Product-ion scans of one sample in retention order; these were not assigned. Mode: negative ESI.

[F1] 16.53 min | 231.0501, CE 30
+++ [above 25% of base peak]: [231.051]
++ [5-25%]: [86.008]
+ [below 5%]: [87.005 / 100.025 / 101.021 / 115.919 / 116.927 / 147.005 / 185.874 / 187.873 / 190.991 / 200.019 / 210.999 / 214.038]

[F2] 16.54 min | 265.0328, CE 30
+++ [above 25% of base peak]: [96.958 / 103.000 / 112.984 / 131.012 / 133.016 / 175.019 / 218.033 / 219.026 / 221.030 / 244.983 / 246.026 / 247.022]
++ [5-25%]: [174.024 / 220.033]

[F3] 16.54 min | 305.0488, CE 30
+++ [above 25% of base peak]: [173.027 / 174.024 / 175.019 / 287.039 / 288.034]
++ [5-25%]: [130.016 / 131.012 / 145.028 / 234.188 / 244.029 / 261.040 / 262.039 / 264.992 / 286.041]

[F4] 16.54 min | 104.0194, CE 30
+++ [above 25% of base peak]: [54.067 / 56.183 / 61.587 / 70.979 / 74.814]

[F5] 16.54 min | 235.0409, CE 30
+++ [above 25% of base peak]: [103.000 / 189.036 / 217.033 / 218.031]
++ [5-25%]: [89.004 / 102.004 / 105.016 / 145.028 / 159.008 / 174.024 / 188.039 / 214.995 / 216.039 / 235.043]

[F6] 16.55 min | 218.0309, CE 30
+++ [above 25% of base peak]: [218.031]
++ [5-25%]: [87.005 / 172.027 / 173.022]
+ [below 5%]: [86.008 / 143.035 / 144.031 / 145.028 / 171.030 / 175.039 / 199.022 / 200.020 / 201.016]

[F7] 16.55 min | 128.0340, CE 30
+++ [above 25% of base peak]: [71.998 / 85.627 / 93.087 / 128.034]

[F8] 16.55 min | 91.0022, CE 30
+++ [above 25% of base peak]: [51.114 / 52.257 / 63.004 / 71.272 / 74.191]

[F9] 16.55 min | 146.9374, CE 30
+++ [above 25% of base peak]: [72.983 / 90.001 / 102.947 / 132.176]

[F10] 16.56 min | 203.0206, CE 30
+++ [above 25% of base peak]: [157.015 / 158.011]
++ [5-25%]: [129.020 / 130.017]

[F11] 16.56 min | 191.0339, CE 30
+++ [above 25% of base peak]: [102.947 / 146.937]
++ [5-25%]: [58.993 / 87.924 / 130.015]
+ [below 5%]: [103.919 / 111.007 / 129.020 / 170.988]

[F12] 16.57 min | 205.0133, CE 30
+++ [above 25% of base peak]: [158.011 / 159.008]
++ [5-25%]: [130.017 / 131.012]
+ [below 5%]: [161.022 / 205.013]

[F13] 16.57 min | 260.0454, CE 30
+++ [above 25% of base peak]: [129.020 / 130.017 / 131.012 / 217.033]
++ [5-25%]: [216.038 / 218.031 / 242.035 / 243.031 / 260.046]
+ [below 5%]: [128.023]

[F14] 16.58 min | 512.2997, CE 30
+++ [above 25% of base peak]: [227.202]
++ [5-25%]: [224.068 / 228.207 / 452.283]
+ [below 5%]: [70.883]

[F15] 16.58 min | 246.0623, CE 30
+++ [above 25% of base peak]: [201.022 / 246.063]
++ [5-25%]: [115.020 / 173.027 / 176.997 / 180.988 / 200.025 / 204.988 / 217.034 / 218.031 / 219.030 / 226.992]
+ [below 5%]: [87.005 / 130.017]

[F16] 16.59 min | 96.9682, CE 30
+++ [above 25% of base peak]: [78.957]
+ [below 5%]: [79.956 / 80.089]

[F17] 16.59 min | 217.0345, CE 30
+++ [above 25% of base peak]: [172.027 / 217.033]
++ [5-25%]: [86.008 / 87.005 / 144.031 / 171.030]
+ [below 5%]: [85.012 / 99.924 / 130.017 / 143.035 / 152.996 / 197.003 / 199.022 / 200.020]

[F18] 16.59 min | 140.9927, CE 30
+++ [above 25% of base peak]: [70.666 / 75.243 / 76.671 / 87.644]

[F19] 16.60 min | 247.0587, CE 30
+++ [above 25% of base peak]: [173.027 / 174.024 / 201.022 / 202.020 / 218.032 / 247.058]
++ [5-25%]: [101.021 / 102.004 / 103.001 / 176.997 / 217.036 / 219.029 / 220.029 / 226.992]

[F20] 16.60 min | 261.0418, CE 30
+++ [above 25% of base peak]: [129.020 / 130.017 / 131.012 / 218.031]
++ [5-25%]: [217.033 / 243.031 / 244.029 / 261.040]
+ [below 5%]: [216.039 / 219.027]

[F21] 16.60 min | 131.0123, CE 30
+++ [above 25% of base peak]: [50.735 / 63.591 / 75.836 / 84.743 / 131.012]

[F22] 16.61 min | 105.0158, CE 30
+++ [above 25% of base peak]: [68.993 / 70.070 / 70.871 / 99.234 / 105.016]

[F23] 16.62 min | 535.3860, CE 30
+++ [above 25% of base peak]: [489.381]
++ [5-25%]: [63.077 / 63.960 / 94.980 / 101.920 / 122.976 / 150.877 / 166.133 / 283.897 / 490.388]

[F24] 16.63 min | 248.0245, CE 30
+++ [above 25% of base peak]: [174.024 / 175.019 / 202.020 / 203.014 / 218.030]
++ [5-25%]: [102.004 / 103.001 / 173.027 / 184.002 / 201.022 / 217.033 / 219.026 / 220.028 / 221.027]

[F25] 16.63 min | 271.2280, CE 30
+++ [above 25% of base peak]: [271.229]
++ [5-25%]: [225.221]
+ [below 5%]: [59.012 / 71.999 / 85.065 / 126.046 / 150.863 / 162.974 / 167.010 / 169.158 / 186.997 / 204.988 / 210.999]

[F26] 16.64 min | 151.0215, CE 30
+++ [above 25% of base peak]: [104.019 / 105.016 / 131.012]
++ [5-25%]: [130.017 / 151.019]

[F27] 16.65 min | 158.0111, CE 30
+++ [above 25% of base peak]: [130.015 / 131.012]
++ [5-25%]: [102.987 / 114.987 / 129.020 / 158.011]
+ [below 5%]: [86.992 / 92.995 / 105.016 / 144.997]

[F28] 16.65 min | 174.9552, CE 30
+++ [above 25% of base peak]: [146.959]
++ [5-25%]: [118.965 / 154.991 / 160.976 / 174.956]
+ [below 5%]: [111.005 / 129.020 / 130.015]

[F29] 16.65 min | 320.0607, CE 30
+++ [above 25% of base peak]: [131.012 / 174.022 / 175.019 / 188.039 / 189.036 / 288.034 / 301.052 / 302.051 / 303.049]
++ [5-25%]: [130.015 / 145.028 / 244.029 / 276.055 / 287.040]

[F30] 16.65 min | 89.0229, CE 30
+++ [above 25% of base peak]: [89.023]
++ [5-25%]: [61.460 / 78.267]

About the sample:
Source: Homo sapiens
MS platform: Agilent 6545 QTOF
Preparation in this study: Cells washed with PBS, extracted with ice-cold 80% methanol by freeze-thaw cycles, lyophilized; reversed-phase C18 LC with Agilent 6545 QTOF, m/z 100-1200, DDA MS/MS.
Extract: 80% methanol
Material: breast cancer cells
Genotype: control (empty vector)
Strain: MDA-MB-231
Run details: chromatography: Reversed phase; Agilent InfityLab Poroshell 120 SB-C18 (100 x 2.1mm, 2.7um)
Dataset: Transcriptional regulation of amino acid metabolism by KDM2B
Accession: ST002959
